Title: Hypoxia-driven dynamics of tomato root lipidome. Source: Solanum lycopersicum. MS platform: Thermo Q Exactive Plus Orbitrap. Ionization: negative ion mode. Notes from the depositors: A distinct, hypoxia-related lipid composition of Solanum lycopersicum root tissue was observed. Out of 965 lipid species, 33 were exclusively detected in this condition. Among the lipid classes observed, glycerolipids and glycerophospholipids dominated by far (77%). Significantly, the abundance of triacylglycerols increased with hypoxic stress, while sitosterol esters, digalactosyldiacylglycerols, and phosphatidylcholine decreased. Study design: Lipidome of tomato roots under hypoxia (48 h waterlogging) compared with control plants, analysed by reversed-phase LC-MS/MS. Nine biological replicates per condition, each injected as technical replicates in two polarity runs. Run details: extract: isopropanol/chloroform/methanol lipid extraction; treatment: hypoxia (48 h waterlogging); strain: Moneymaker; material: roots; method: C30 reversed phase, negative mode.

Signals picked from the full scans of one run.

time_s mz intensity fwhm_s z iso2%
430 242.9057 1.1e5 152 - -
430 573.3801 6.4e4 8 - -
432 202.8568 1.1e5 120 - -
432 293.8699 9.6e4 26 - -
432 214.9089 6.9e4 21 - -
433 115.8781 1.2e5 13 - -
433 781.4744 7.5e4 19 - -
433 144.8649 7.2e4 18 - -
433 116.8854 6.4e4 18 - -
435 100.9245 5.6e5 10 - -
435 417.8759 4.6e5 35 1 12
435 131.9144 3.3e5 242 1 -
435 134.9206 2.5e5 35 - -
435 115.9151 1.7e5 42 - -
435 257.9085 1.5e5 18 - -
435 244.8486 1.4e5 16 - -
435 210.9159 1.2e5 24 - -
435 146.9302 9.9e4 29 - -
435 301.9040 9.8e4 19 - -
435 299.7764 8.8e4 24 - -
435 213.9181 7.9e4 13 - -
435 401.8808 6.2e4 19 - -
437 147.9201 2.5e5 14 - -
437 101.9400 2.1e5 45 - -
437 119.9230 1.6e5 24 - -
437 115.9611 1.2e5 10 - -
437 228.8535 1.1e5 21 - -
438 566.3464 9.5e4 13 1 -
438 144.9794 7.1e4 24 - -
440 144.9164 1.2e5 32 - -
443 433.3322 6.9e4 10 - -
445 113.0232 1.6e5 80 - -
445 116.9681 7.1e4 103 - -
446 113.9876 4.7e5 108 - -
446 627.4117 1.0e5 14 1 -
446 159.9817 6.2e4 115 - -
448 415.1742 3.8e5 19 - -
448 158.9814 2.1e5 38 - -
448 921.4905 7.3e4 10 1 -
448 412.1773 7.0e4 19 - -
449 112.9801 1.5e5 61 - -
449 525.3796 1.2e5 8 1 -
449 643.1788 1.1e5 19 - -
449 294.9503 7.9e4 16 - -
449 193.9308 6.8e4 125 - -
451 146.9223 4.2e5 195 - -
451 147.9201 2.7e5 208 - -
451 158.9672 1.9e5 10 - -
453 159.0414 1.1e5 21 - -
453 139.0025 8.1e4 95 - -
454 114.9327 6.1e5 10 - -
454 465.3044 1.9e5 10 1 -
454 163.0238 7.1e4 114 - -
456 248.9604 1.6e5 18 - -
456 112.9809 1.4e5 13 - -
456 367.1796 9.6e4 16 - -
456 158.9834 8.7e4 21 - -
456 260.9052 6.5e4 30 - -
456 416.1758 6.1e4 19 - -
457 339.2330 5.5e5 24 1 -
457 269.2487 3.2e5 10 1 -
457 528.1489 2.4e5 18 1 -
457 315.2542 2.1e5 16 - -
457 158.9680 2.0e5 16 - -
457 385.1691 1.5e5 14 - -
457 309.2073 1.0e5 38 - -
457 638.4218 8.4e4 5 - -
459 158.9084 1.4e5 18 - -
459 383.2594 1.3e5 21 1 -
459 115.8782 1.2e5 58 - -
459 403.3066 1.1e5 18 - -
459 112.9446 1.1e5 55 - -
459 144.9294 8.2e4 5 - -
459 211.0794 7.8e4 14 - -
461 100.9245 5.3e5 28 - -
462 482.3642 8.1e4 16 1 -
462 264.1969 6.6e4 16 - -
465 341.2699 1.0e5 19 1 -
470 115.9155 1.6e5 49 - -
470 513.3796 1.4e5 25 1 -
470 127.0388 7.1e4 17 - -
470 554.1645 6.1e4 13 - -
470 703.4558 5.9e4 44 - -
472 641.4273 2.8e5 21 1 9
472 395.1894 2.3e5 14 1 -
472 607.3855 1.6e5 9 1 -
472 295.2643 8.6e4 16 - -
472 596.3573 6.2e4 14 - -
473 440.1872 3.8e5 14 1 -
473 642.3473 1.3e5 16 1 -
473 158.9683 1.1e5 14 - -
473 112.9977 6.0e4 40 - -
478 190.9204 1.4e5 77 - -
478 244.8486 9.1e4 74 - -
478 305.8969 6.9e4 20 - -
480 144.9163 1.2e5 52 - -
481 127.0388 6.5e4 14 - -
483 115.9152 1.7e5 30 - -
487 130.9277 4.3e5 64 - -
489 610.4091 1.8e5 20 1 -
489 499.3644 7.3e4 20 - -
489 116.8856 6.5e4 58 - -
489 163.9209 5.9e4 74 - -
490 627.4475 1.5e5 9 1 -
490 527.3955 8.6e4 17 - -
494 605.4064 3.2e5 17 1 -
494 115.9153 1.7e5 28 - -
495 134.9206 2.6e5 57 - -
495 117.9238 2.2e5 100 - -
495 113.0243 6.7e4 30 - -
495 832.5345 6.1e4 11 - -
497 100.9245 5.1e5 6 - -
497 115.9236 1.8e5 117 - -
497 144.9283 1.0e5 65 - -
497 115.9405 8.7e4 187 - -
500 580.3622 4.7e5 13 1 8
500 173.9253 2.0e5 71 - -
500 707.4046 6.9e4 6 - -
501 792.4824 2.2e5 19 1 17
503 449.3638 2.1e5 11 1 -
503 101.9400 1.7e5 54 - -
503 257.9084 1.2e5 71 - -
504 100.9245 5.0e5 6 - -
504 213.9102 1.9e5 80 1 -
504 158.9812 1.2e5 16 - -
504 301.9041 1.1e5 69 - -
504 287.9037 5.9e4 72 - -
506 112.9800 1.2e5 22 - -
508 734.4772 1.3e5 11 1 -
509 923.5059 2.1e5 11 1 -
509 158.8922 6.8e4 11 - -
511 100.9245 5.0e5 12 - -
511 206.8827 6.9e4 28 - -
512 744.4823 7.1e4 11 - -
515 641.4639 2.6e5 17 1 -
515 840.5396 1.0e5 27 - -
515 115.9609 1.0e5 42 - -
515 144.8662 5.9e4 19 - -
517 327.2906 3.3e5 13 1 -
517 115.8793 9.9e4 39 - -
517 158.9101 6.8e4 20 - -
517 144.9799 6.1e4 41 - -
519 513.3795 1.6e5 17 1 -
519 127.0388 6.5e4 30 - -
520 115.9153 1.5e5 49 - -
520 704.4298 1.4e5 17 1 -
520 112.9808 1.4e5 10 - -
520 144.9170 1.1e5 50 - -
522 567.3668 8.7e4 11 1 -
523 100.9245 5.4e5 22 - -
523 461.3638 1.7e5 14 1 -
523 158.9809 1.3e5 33 - -
523 564.3670 8.7e4 8 - -
525 130.9277 3.8e5 16 - -
525 752.4873 8.2e4 21 - -
525 144.9174 7.3e4 13 - -
527 399.3481 1.8e5 16 1 -
527 115.9154 1.4e5 54 - -
527 113.0243 6.6e4 18 - -
528 695.4740 8.2e4 18 1 -
530 112.9802 1.4e5 40 - -
530 772.5210 6.5e4 10 - -
531 136.8904 2.6e5 75 - -
531 160.9174 2.6e5 241 - -
531 158.9678 1.3e5 32 - -
531 335.8562 9.5e4 68 - -
531 639.4483 7.1e4 19 1 -
533 336.8557 1.9e5 68 1 -
533 542.1644 1.8e5 13 1 -
533 794.4983 1.3e5 14 1 -
533 248.9604 1.3e5 13 - -
533 333.8560 1.2e5 101 - -
533 280.8984 8.2e4 11 - -
535 226.9781 2.7e5 98 - -
535 334.8548 1.2e5 71 - -
535 159.9817 7.0e4 11 - -
535 399.1846 5.9e4 13 - -
536 527.3954 4.4e5 22 1 7
536 274.8959 1.4e5 161 - -
536 115.9235 1.4e5 75 - -
536 330.8570 1.1e5 35 - -
536 184.8890 7.4e4 72 - -
536 112.9978 6.9e4 22 - -
536 192.8897 6.4e4 28 - -
538 593.4062 2.8e5 6 1 -
538 283.2643 2.0e5 14 1 -
538 158.9813 1.8e5 53 - -
538 329.2699 1.5e5 14 - -
538 221.8784 1.3e5 16 - -
538 159.0410 1.1e5 38 - -
538 332.8554 6.5e4 68 - -
539 158.9676 1.7e5 26 - -
539 158.9102 9.1e4 19 - -
544 114.9327 4.7e5 9 - -
545 112.9977 6.7e4 18 - -
548 683.4741 1.7e5 19 1 -
550 619.4217 3.6e5 19 1 13
552 399.3481 1.3e5 13 1 -
554 653.4637 6.0e4 20 1 -
555 100.9245 4.7e5 26 - -
